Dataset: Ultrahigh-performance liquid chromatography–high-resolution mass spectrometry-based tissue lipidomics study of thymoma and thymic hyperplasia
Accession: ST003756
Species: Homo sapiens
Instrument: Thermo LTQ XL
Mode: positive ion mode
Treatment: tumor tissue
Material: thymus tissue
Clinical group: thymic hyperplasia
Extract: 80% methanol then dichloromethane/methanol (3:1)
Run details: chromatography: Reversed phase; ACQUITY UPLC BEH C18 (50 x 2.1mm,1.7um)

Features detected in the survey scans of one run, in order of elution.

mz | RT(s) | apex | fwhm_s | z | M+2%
199.959 | 488 | 1.9e4 | 6 | - | -
735.245 | 488 | 1.9e4 | 5 | - | -
735.145 | 488 | 1.7e4 | 9 | - | -
735.002 | 488 | 1.6e4 | 10 | - | -
735.184 | 488 | 1.6e4 | 10 | - | -
734.863 | 489 | 5.0e4 | 8 | 2 | -
734.278 | 489 | 3.1e4 | 10 | 2 | -
735.207 | 489 | 2.8e4 | 4 | 2 | -
735.042 | 489 | 2.4e4 | 8 | - | -
734.837 | 489 | 2.3e4 | 12 | - | -
734.244 | 489 | 2.2e4 | 11 | - | -
734.978 | 489 | 1.8e4 | 5 | 3 | -
735.024 | 489 | 1.6e4 | 9 | 3 | -
166.020 | 490 | 1.0e5 | 3 | - | -
183.896 | 490 | 3.9e4 | 15 | - | -
763.543 | 490 | 3.3e4 | 10 | - | -
734.849 | 490 | 3.0e4 | 8 | - | -
814.581 | 490 | 2.9e4 | 6 | - | -
734.323 | 490 | 2.5e4 | 12 | - | -
802.573 | 490 | 2.5e4 | 10 | - | -
784.567 | 490 | 2.4e4 | 6 | - | -
850.538 | 490 | 1.7e4 | 11 | - | -
551.301 | 490 | 1.7e4 | 16 | - | -
166.131 | 491 | 8.4e4 | 4 | - | -
734.688 | 491 | 6.8e4 | 14 | - | -
734.453 | 491 | 6.7e4 | 13 | - | -
761.643 | 491 | 6.4e4 | 16 | - | -
734.795 | 491 | 4.1e4 | 13 | - | -
760.815 | 491 | 3.3e4 | 21 | 2 | -
799.807 | 491 | 3.2e4 | 22 | - | -
734.908 | 491 | 1.9e4 | 10 | 2 | -
186.977 | 491 | 1.7e4 | 13 | - | -
629.520 | 491 | 1.7e4 | 19 | - | -
818.520 | 491 | 1.5e4 | 10 | - | -
166.242 | 491 | 1.5e4 | 5 | - | -
760.541 | 492 | 1.4e5 | 10 | - | -
760.719 | 492 | 5.4e4 | 5 | 1 | -
735.472 | 492 | 3.9e4 | 10 | - | -
186.855 | 492 | 3.8e4 | 12 | - | -
734.778 | 492 | 3.5e4 | 12 | - | -
735.427 | 492 | 2.5e4 | 10 | - | -
664.460 | 492 | 2.1e4 | 5 | - | -
734.328 | 492 | 1.8e4 | 3 | - | -
740.388 | 492 | 1.5e4 | 13 | - | -
761.548 | 493 | 1.3e5 | 9 | - | -
761.635 | 493 | 8.6e4 | 19 | - | -
760.427 | 493 | 5.4e4 | 21 | 3 | -
760.750 | 493 | 4.4e4 | 21 | 1 | -
760.783 | 493 | 4.2e4 | 13 | - | -
495.236 | 493 | 1.8e4 | 5 | - | -
824.615 | 493 | 1.7e4 | 15 | - | -
198.079 | 494 | 8.0e4 | 12 | - | -
761.691 | 494 | 4.3e4 | 12 | - | -
760.372 | 494 | 4.1e4 | 14 | 3 | -
778.574 | 494 | 4.1e4 | 10 | - | -
760.865 | 494 | 3.9e4 | 13 | 1 | -
760.791 | 494 | 3.9e4 | 17 | - | -
760.802 | 494 | 3.9e4 | 17 | - | -
761.471 | 494 | 2.9e4 | 14 | - | -
186.983 | 494 | 1.8e4 | 10 | - | -
760.457 | 495 | 6.8e4 | 12 | 1 | -
760.950 | 495 | 2.2e4 | 6 | 2 | -
798.540 | 495 | 2.0e4 | 10 | - | -
792.311 | 495 | 1.6e4 | 19 | - | -
766.715 | 495 | 1.6e4 | 14 | - | -
761.652 | 495 | 7.5e4 | 17 | - | -
564.534 | 495 | 5.9e4 | 7 | 1 | -
168.910 | 495 | 4.9e4 | 9 | - | -
760.342 | 495 | 4.3e4 | 8 | 2 | -
190.400 | 495 | 4.0e4 | 21 | - | -
169.021 | 495 | 3.7e4 | 6 | - | -
760.308 | 495 | 3.1e4 | 14 | 2 | -
190.274 | 495 | 3.1e4 | 10 | - | -
760.325 | 495 | 2.8e4 | 19 | 2 | -
760.878 | 495 | 2.7e4 | 6 | - | -
761.429 | 495 | 2.2e4 | 10 | - | -
197.999 | 495 | 2.0e4 | 25 | - | -
761.536 | 496 | 9.0e4 | 15 | 1 | -
761.497 | 496 | 5.3e4 | 12 | - | -
760.838 | 496 | 3.9e4 | 13 | 1 | -
760.822 | 496 | 3.5e4 | 10 | 1 | -
761.445 | 496 | 3.3e4 | 11 | - | -
761.389 | 496 | 2.9e4 | 10 | 3 | -
760.904 | 496 | 2.6e4 | 11 | 2 | -
761.363 | 496 | 2.6e4 | 14 | 3 | -
760.288 | 496 | 2.6e4 | 7 | - | -
760.981 | 496 | 2.0e4 | 10 | - | -
761.421 | 497 | 3.0e4 | 10 | - | -
779.577 | 497 | 3.0e4 | 9 | - | -
763.031 | 497 | 2.8e4 | 13 | - | -
760.262 | 497 | 2.7e4 | 10 | - | -
705.593 | 497 | 1.9e4 | 10 | - | -
190.149 | 498 | 9.1e4 | 24 | 2 | -
760.677 | 498 | 8.4e4 | 19 | 1 | -
760.695 | 498 | 8.3e4 | 10 | - | -
760.449 | 498 | 5.6e4 | 11 | 1 | -
760.733 | 498 | 5.5e4 | 19 | 1 | -
761.675 | 498 | 4.8e4 | 15 | - | -
761.221 | 498 | 2.0e4 | 5 | - | -
761.369 | 498 | 1.8e4 | 4 | - | -
804.567 | 498 | 1.5e4 | 5 | - | -
760.655 | 499 | 1.4e5 | 24 | - | -
810.512 | 499 | 1.1e5 | 16 | - | -
760.493 | 499 | 9.5e4 | 12 | 1 | 17
760.501 | 499 | 9.5e4 | 17 | 1 | -
198.075 | 499 | 7.8e4 | 4 | - | -
199.951 | 499 | 6.4e4 | 11 | - | -
760.467 | 499 | 5.6e4 | 23 | - | -
273.494 | 499 | 3.6e4 | 17 | - | -
760.348 | 499 | 3.5e4 | 10 | 1 | -
730.540 | 499 | 3.1e4 | 11 | - | -
760.377 | 499 | 2.9e4 | 11 | 2 | -
760.937 | 499 | 2.7e4 | 9 | - | -
760.247 | 499 | 2.7e4 | 11 | - | -
760.957 | 499 | 2.3e4 | 5 | - | -
728.551 | 499 | 1.7e4 | 14 | - | -
797.085 | 499 | 1.6e4 | 12 | - | -
760.473 | 500 | 5.1e4 | 7 | - | -
760.416 | 500 | 3.4e4 | 16 | - | -
762.555 | 500 | 3.4e4 | 21 | - | -
811.494 | 500 | 3.1e4 | 5 | - | -
760.279 | 500 | 2.3e4 | 17 | - | -
196.383 | 500 | 2.0e4 | 11 | - | -
198.080 | 501 | 8.3e4 | 8 | - | -
174.467 | 501 | 4.1e4 | 7 | - | -
196.252 | 501 | 4.1e4 | 12 | - | -
818.568 | 501 | 2.3e4 | 8 | - | -
760.870 | 501 | 1.8e4 | 8 | - | -
199.957 | 501 | 1.7e4 | 6 | - | -
763.644 | 501 | 1.5e4 | 5 | - | -
811.653 | 501 | 1.0e5 | 10 | - | -
769.557 | 501 | 6.9e4 | 16 | - | -
810.455 | 501 | 6.1e4 | 10 | 1 | -
761.528 | 501 | 5.9e4 | 26 | - | -
810.757 | 501 | 4.9e4 | 15 | 1 | -
811.707 | 501 | 4.2e4 | 16 | - | -
174.579 | 501 | 4.0e4 | 10 | - | -
810.376 | 501 | 4.0e4 | 13 | 2 | -
736.595 | 501 | 3.0e4 | 8 | - | -
761.705 | 501 | 2.8e4 | 8 | - | -
810.261 | 501 | 2.6e4 | 7 | - | -
731.544 | 501 | 1.6e4 | 14 | - | -
810.485 | 502 | 7.9e4 | 16 | 1 | -
811.733 | 502 | 3.8e4 | 10 | - | -
810.933 | 502 | 3.4e4 | 6 | - | -
810.286 | 502 | 3.1e4 | 6 | - | -
810.341 | 502 | 2.9e4 | 17 | 2 | -
760.298 | 502 | 2.6e4 | 6 | - | -
836.588 | 502 | 2.5e4 | 8 | - | -
810.919 | 502 | 2.3e4 | 6 | - | -
196.371 | 502 | 2.0e4 | 15 | - | -
761.756 | 502 | 2.0e4 | 9 | - | -
198.162 | 502 | 2.0e4 | 18 | - | -
836.649 | 502 | 1.9e4 | 8 | - | -
817.347 | 502 | 1.6e4 | 10 | - | -
810.530 | 503 | 1.4e5 | 16 | 1 | -
811.565 | 503 | 1.3e5 | 9 | - | -
811.681 | 503 | 7.9e4 | 16 | - | -
198.077 | 503 | 7.8e4 | 4 | - | -
811.660 | 503 | 7.2e4 | 17 | - | -
810.363 | 503 | 3.5e4 | 14 | 3 | -
199.947 | 503 | 2.8e4 | 20 | - | -
811.269 | 503 | 2.4e4 | 7 | - | -
761.105 | 503 | 1.7e4 | 5 | - | -
810.676 | 504 | 1.3e5 | 16 | 1 | 22
810.520 | 504 | 1.0e5 | 9 | 1 | -
810.502 | 504 | 9.7e4 | 11 | 1 | -
811.520 | 504 | 4.8e4 | 10 | - | -
810.384 | 504 | 3.6e4 | 14 | 2 | -
706.575 | 504 | 2.5e4 | 17 | - | -
202.778 | 504 | 2.4e4 | 10 | - | -
813.629 | 505 | 7.7e4 | 12 | - | -
811.545 | 505 | 7.3e4 | 14 | - | -
810.235 | 505 | 2.5e4 | 6 | - | -
813.290 | 505 | 2.4e4 | 11 | - | -
238.144 | 505 | 1.5e4 | 5 | - | -
768.553 | 506 | 1.5e5 | 15 | - | -
202.653 | 506 | 9.1e4 | 18 | 2 | -
839.624 | 506 | 8.1e4 | 11 | 1 | -
202.904 | 506 | 4.5e4 | 18 | - | -
812.654 | 506 | 3.5e4 | 10 | - | -
810.321 | 506 | 3.5e4 | 13 | 2 | -
760.731 | 506 | 3.1e4 | 19 | - | -
810.900 | 506 | 2.8e4 | 17 | - | -
732.591 | 506 | 2.7e4 | 7 | - | -
811.441 | 506 | 2.3e4 | 13 | 3 | -
810.305 | 506 | 2.2e4 | 10 | 2 | -
199.904 | 506 | 1.6e4 | 24 | - | -
180.024 | 506 | 1.5e4 | 9 | - | -
796.622 | 507 | 1.3e5 | 16 | 1 | -
757.624 | 507 | 1.3e5 | 12 | 1 | 15
814.610 | 507 | 1.2e5 | 15 | - | -
199.953 | 507 | 6.6e4 | 6 | - | -
832.580 | 507 | 5.6e4 | 20 | 1 | -
429.506 | 507 | 4.1e4 | 16 | - | -
635.543 | 507 | 3.4e4 | 20 | - | -
767.577 | 507 | 3.0e4 | 19 | - | -
740.523 | 507 | 3.0e4 | 18 | - | -
618.487 | 507 | 2.8e4 | 16 | - | -
241.599 | 507 | 2.8e4 | 17 | - | -
